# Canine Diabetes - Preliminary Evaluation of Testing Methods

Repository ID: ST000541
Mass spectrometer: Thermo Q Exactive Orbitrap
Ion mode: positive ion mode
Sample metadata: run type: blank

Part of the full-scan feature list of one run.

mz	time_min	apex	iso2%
313.2365	11.38	7.1e4	-
331.2469	11.39	2.3e5	-
163.0930	11.39	2.1e5	-
205.6136	11.39	9.1e4	-
89.0080	11.39	2.5e5	-
82.5184	11.39	6.9e4	-
102.1416	11.39	7.9e4	-
73.5316	11.40	1.3e5	-
181.1219	11.40	1.1e5	-
83.5168	11.41	1.9e5	-
223.0958	11.41	8.2e4	-
89.0081	11.41	2.8e5	-
376.2009	11.41	3.0e5	-
166.0861	11.42	1.7e5	-
175.6091	11.42	6.7e4	-
317.1950	11.43	1.2e5	-
220.5629	11.44	9.0e4	-
73.5316	11.44	1.4e5	-
342.1009	11.45	1.2e5	-
674.5040	11.45	1.5e5	-
425.3290	11.45	6.9e4	-
82.0221	11.47	5.1e5	-
92.5223	11.47	2.6e5	-
82.5371	11.47	2.3e5	-
95.0438	11.47	3.1e5	-
89.0081	11.47	2.9e5	-
429.2814	11.47	1.7e5	-
73.5316	11.47	1.3e5	-
83.5168	11.48	1.9e5	-
172.1692	11.48	1.1e5	-
70.0124	11.48	4.6e5	-
424.3258	11.48	3.0e5	-
407.2993	11.48	1.1e5	-
92.5031	11.49	7.6e4	-
245.1740	11.50	1.5e5	-
183.0906	11.50	9.1e4	-
227.1634	11.51	1.0e5	-
255.1563	11.51	7.3e4	-
101.9250	11.51	7.2e4	-
83.5168	11.51	1.9e5	-
102.0078	11.51	2.4e5	-
73.5316	11.51	1.5e5	-
102.1413	11.51	7.6e4	-
89.0081	11.52	2.9e5	-
82.0220	11.52	4.9e5	-
195.1373	11.52	8.7e4	-
73.5316	11.52	1.4e5	-
151.0750	11.53	3.8e5	-
70.0124	11.53	5.1e5	-
91.5044	11.54	5.6e5	-
82.0221	11.54	5.1e5	-
83.5168	11.54	1.8e5	-
102.0612	11.55	2.8e5	-
197.1530	11.55	1.6e5	-
262.1768	11.55	1.4e5	-
169.1582	11.56	3.8e5	-
240.1948	11.56	8.9e4	-
110.9879	11.56	8.7e4	-
89.0081	11.56	3.0e5	-
272.2211	11.56	9.4e4	-
82.5371	11.56	2.3e5	-
79.0178	11.56	1.5e5	-
82.0191	11.56	1.1e5	-
102.0064	11.58	2.7e5	-
89.0081	11.58	2.8e5	-
95.0437	11.59	3.0e5	-
83.5168	11.59	2.0e5	-
82.0220	11.59	4.9e5	-
91.5044	11.60	5.7e5	-
70.0124	11.60	5.0e5	-
137.1321	11.60	1.4e5	-
306.2627	11.61	7.7e4	-
102.1413	11.61	8.2e4	-
82.0220	11.61	4.5e5	-
92.5029	11.61	1.1e5	-
221.1163	11.61	8.4e4	-
99.0137	11.62	1.6e5	-
70.0124	11.62	4.5e5	-
206.6171	11.63	6.8e4	-
169.1218	11.63	2.4e5	-
348.2733	11.64	2.5e5	-
73.5316	11.64	1.4e5	-
165.1271	11.64	7.1e4	-
82.0220	11.64	4.4e5	-
369.1929	11.64	9.2e4	-
70.0124	11.64	4.3e5	-
211.1321	11.64	1.0e5	-
141.0712	11.64	8.6e4	-
83.5168	11.65	1.6e5	-
255.1582	11.65	1.1e5	-
156.0417	11.65	7.4e4	-
226.1268	11.65	5.0e5	-
213.5998	11.65	1.8e5	-
214.6001	11.65	1.8e5	-
197.6252	11.65	1.1e5	-
185.0996	11.65	9.7e4	-
213.1842	11.66	8.1e4	-
225.1843	11.66	7.1e4	-
113.0956	11.66	6.9e4	-
225.1478	11.66	2.0e5	-
